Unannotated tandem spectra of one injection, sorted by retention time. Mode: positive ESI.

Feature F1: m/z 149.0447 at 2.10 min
strong (>30%): 73.047 91.058 93.037 121.028 132.052 149.045
medium (5-30%): 75.027 104.058

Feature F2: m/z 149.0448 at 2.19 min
strong (>30%): 73.047 91.058 93.037 149.044
medium (5-30%): 75.027 115.970 121.028 131.033 132.052 133.014

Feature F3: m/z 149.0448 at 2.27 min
strong (>30%): 73.047 75.027 91.058 93.037 121.028 149.044
medium (5-30%): 65.039 115.971

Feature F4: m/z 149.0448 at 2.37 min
strong (>30%): 73.047 75.027 91.058 93.037 121.028 149.045
medium (5-30%): 65.039 113.117 115.970

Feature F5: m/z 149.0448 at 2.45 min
strong (>30%): 73.047 75.027 91.058 93.037 121.028 149.045
medium (5-30%): 65.039 93.070 115.970 121.039

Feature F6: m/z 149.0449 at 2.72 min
strong (>30%): 73.047 91.058 93.037 121.028 149.045
medium (5-30%): 75.027 96.960 115.971

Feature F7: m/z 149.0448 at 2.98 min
strong (>30%): 73.047 75.027 91.058 93.037 149.044
medium (5-30%): 59.049 65.039 121.029 127.110 136.133

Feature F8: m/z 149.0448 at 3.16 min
strong (>30%): 73.047 75.026 91.058 93.037 121.029 149.044
medium (5-30%): 65.039

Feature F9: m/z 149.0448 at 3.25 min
strong (>30%): 73.047 91.058 93.037 121.029 149.045
medium (5-30%): 50.954 65.039 75.027 121.065

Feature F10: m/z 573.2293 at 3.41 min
strong (>30%): 273.119 573.227
medium (5-30%): 62.982 135.908 187.118 224.989 259.852 515.220

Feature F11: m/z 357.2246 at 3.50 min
strong (>30%): 357.224
medium (5-30%): 91.058 315.177
weak (<5%): 51.078 143.095 235.038 303.308 313.332

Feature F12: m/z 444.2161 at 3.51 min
strong (>30%): 70.066
medium (5-30%): 61.011 188.074 213.036 229.154
weak (<5%): 55.901 104.053

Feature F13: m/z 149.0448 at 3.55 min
strong (>30%): 73.047 91.058 93.037 121.028 149.045
medium (5-30%): 75.026 79.949 107.086

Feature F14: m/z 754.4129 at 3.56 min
strong (>30%): 70.066 229.155
medium (5-30%): 127.086 217.133 274.155
weak (<5%): 115.086 155.082 225.122 498.268

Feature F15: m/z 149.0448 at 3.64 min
strong (>30%): 73.047 91.058 93.037 121.028 149.045
medium (5-30%): 57.993 65.039 75.026 80.114 133.015

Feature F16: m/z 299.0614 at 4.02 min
strong (>30%): 255.133
medium (5-30%): 57.071 109.101 195.137 268.997 285.027 299.064
weak (<5%): 202.107

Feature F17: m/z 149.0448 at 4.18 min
strong (>30%): 65.039 73.047 75.027 91.058 93.037 121.029 149.045
medium (5-30%): 121.039 121.065 135.087

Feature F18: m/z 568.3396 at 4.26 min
strong (>30%): 216.123
medium (5-30%): 115.040 159.065 242.138 298.202 303.342

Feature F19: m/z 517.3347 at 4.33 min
strong (>30%): 517.334
medium (5-30%): 86.014 107.031 225.005 274.742 470.123 475.285

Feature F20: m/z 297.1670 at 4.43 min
strong (>30%): 133.065 283.031 297.167
medium (5-30%): 91.057 127.037 266.998 281.051
weak (<5%): 95.086 222.024 225.042

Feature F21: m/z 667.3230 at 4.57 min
strong (>30%): 264.113 292.108
medium (5-30%): 91.058 185.071 213.065 219.137 264.082 303.331
weak (<5%): 322.131 622.031

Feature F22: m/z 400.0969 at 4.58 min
strong (>30%): 74.097
medium (5-30%): 57.070
weak (<5%): 97.982 303.334

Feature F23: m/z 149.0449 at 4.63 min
strong (>30%): 73.047 91.058 93.037 121.028 149.045
medium (5-30%): 65.039 70.001 75.027 81.884 121.038

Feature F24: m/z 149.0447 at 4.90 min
strong (>30%): 73.047 91.058 93.036 121.029 149.044
medium (5-30%): 60.959 71.969 75.027

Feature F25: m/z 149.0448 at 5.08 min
strong (>30%): 91.058 93.037 121.028 149.045
medium (5-30%): 65.039 73.047 75.027 93.070 103.139 121.038

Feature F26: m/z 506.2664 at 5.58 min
strong (>30%): 74.097
medium (5-30%): 57.071 119.086

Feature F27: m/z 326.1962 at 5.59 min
strong (>30%): 171.014 237.097
medium (5-30%): 153.003 155.019 221.102 303.180
weak (<5%): 219.087

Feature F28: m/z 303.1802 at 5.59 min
strong (>30%): 171.014 237.097 303.180
medium (5-30%): 153.004 155.019 221.102
weak (<5%): 219.087 225.019

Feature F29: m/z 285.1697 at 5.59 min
strong (>30%): 171.014
medium (5-30%): 153.003 155.019 221.102 237.097

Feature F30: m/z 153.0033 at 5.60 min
strong (>30%): 60.056 69.071 97.029 97.065 107.086 135.117 137.832

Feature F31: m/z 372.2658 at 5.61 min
strong (>30%): 74.097
medium (5-30%): 57.070 91.058 197.063 286.010
weak (<5%): 132.047 174.058 225.094

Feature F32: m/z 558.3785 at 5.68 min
strong (>30%): 74.097
medium (5-30%): 57.071 133.101
weak (<5%): 225.037

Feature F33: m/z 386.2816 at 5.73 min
strong (>30%): 74.097
medium (5-30%): 57.071

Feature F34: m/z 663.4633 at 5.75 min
strong (>30%): 439.202 495.265 663.464
medium (5-30%): 57.071 327.078 383.140 551.329
weak (<5%): 55.028 225.027 607.386

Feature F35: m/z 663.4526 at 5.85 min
strong (>30%): 327.077 383.140 439.203 495.265 551.327
medium (5-30%): 57.070 607.394
weak (<5%): 55.028 251.046 663.461

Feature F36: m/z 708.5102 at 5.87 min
strong (>30%): 383.140 439.202 495.265 551.328 607.390
medium (5-30%): 57.071 327.076 663.451
weak (<5%): 55.028 340.320

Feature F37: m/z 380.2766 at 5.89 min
strong (>30%): 81.019 94.027 222.147
medium (5-30%): 108.042 136.074 150.089 164.105 250.179 303.331 380.278

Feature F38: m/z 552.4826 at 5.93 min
strong (>30%): 74.097
medium (5-30%): 57.070 221.052 327.076 328.079 384.143 440.205 496.266
weak (<5%): 157.955 383.136

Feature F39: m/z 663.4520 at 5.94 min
strong (>30%): 327.078 383.140 439.203 495.265 551.328
medium (5-30%): 57.070 607.390
weak (<5%): 55.028 251.046

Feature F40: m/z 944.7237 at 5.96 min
strong (>30%): 383.140 439.202 495.265 551.328
medium (5-30%): 327.077 607.390 663.452

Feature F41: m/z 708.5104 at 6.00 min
strong (>30%): 383.140 439.203 495.265 551.328 607.390
medium (5-30%): 57.070 327.078 663.451
weak (<5%): 55.028

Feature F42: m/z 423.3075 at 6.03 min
strong (>30%): 363.286 423.307
medium (5-30%): 57.070 221.028 367.236
weak (<5%): 150.821

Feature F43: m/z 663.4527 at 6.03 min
strong (>30%): 327.078 383.140 439.203 495.265 551.328
medium (5-30%): 57.071 607.391
weak (<5%): 55.028 251.046

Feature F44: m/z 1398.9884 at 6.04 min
strong (>30%): 439.202 495.266 551.328 607.390 663.453
medium (5-30%): 222.866 327.077 383.141
weak (<5%): 222.887 736.530

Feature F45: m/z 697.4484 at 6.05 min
strong (>30%): 697.449
medium (5-30%): 89.060 309.279 310.283
weak (<5%): 225.027 234.281 248.809 651.148

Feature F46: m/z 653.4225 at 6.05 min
strong (>30%): 653.423
medium (5-30%): 219.059 309.280 310.282
weak (<5%): 89.060 303.333 458.026 520.408

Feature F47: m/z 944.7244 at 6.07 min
strong (>30%): 383.140 439.202 495.265 551.327
medium (5-30%): 327.077 607.390 663.450

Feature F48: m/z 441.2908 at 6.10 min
strong (>30%): 385.229
medium (5-30%): 253.135 329.166 441.292
weak (<5%): 57.071 235.124

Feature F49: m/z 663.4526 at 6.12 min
strong (>30%): 327.078 383.140 439.203 495.265 551.328
medium (5-30%): 57.071 607.390
weak (<5%): 55.028 251.046

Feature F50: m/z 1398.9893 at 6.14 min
strong (>30%): 439.203 495.265 496.269 551.328 607.392 608.393
medium (5-30%): 383.139 552.335 663.452 664.454

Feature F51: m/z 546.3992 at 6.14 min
strong (>30%): 74.097
medium (5-30%): 57.071 220.986 305.093 361.156 417.219 473.281
weak (<5%): 263.045 546.402

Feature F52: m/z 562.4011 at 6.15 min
strong (>30%): 74.097
medium (5-30%): 57.070 377.187 433.250 489.313
weak (<5%): 321.125

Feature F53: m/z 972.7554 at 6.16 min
strong (>30%): 383.140 439.203 495.265 551.328
medium (5-30%): 327.077 607.390
weak (<5%): 663.452

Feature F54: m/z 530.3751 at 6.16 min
strong (>30%): 74.097 401.223
medium (5-30%): 57.070 345.161 457.285
weak (<5%): 289.098

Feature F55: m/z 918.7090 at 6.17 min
strong (>30%): 383.140 439.202 495.265 551.327
medium (5-30%): 327.077 607.391 663.449

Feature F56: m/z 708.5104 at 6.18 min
strong (>30%): 383.140 439.203 495.265 551.328 607.390
medium (5-30%): 57.071 327.077 663.453
weak (<5%): 55.028

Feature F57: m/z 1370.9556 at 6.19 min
strong (>30%): 439.203 495.265 551.328 607.390 663.453
medium (5-30%): 327.078 383.140

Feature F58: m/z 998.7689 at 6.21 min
strong (>30%): 383.140 439.203 495.266 551.327 607.392
medium (5-30%): 255.262 280.347 303.336 327.076 663.449

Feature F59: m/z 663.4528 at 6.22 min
strong (>30%): 327.077 383.140 439.202 495.265 551.327
medium (5-30%): 57.070 607.390
weak (<5%): 55.028

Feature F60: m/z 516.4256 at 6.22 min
strong (>30%): 57.070 74.097 348.143 404.206
medium (5-30%): 59.050 291.077 292.081 347.140 403.202 460.269

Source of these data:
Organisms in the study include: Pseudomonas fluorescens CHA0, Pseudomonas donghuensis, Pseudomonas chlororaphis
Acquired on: Q Exactive HF
Preparation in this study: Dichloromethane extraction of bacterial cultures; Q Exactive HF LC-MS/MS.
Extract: dichloromethane
Study: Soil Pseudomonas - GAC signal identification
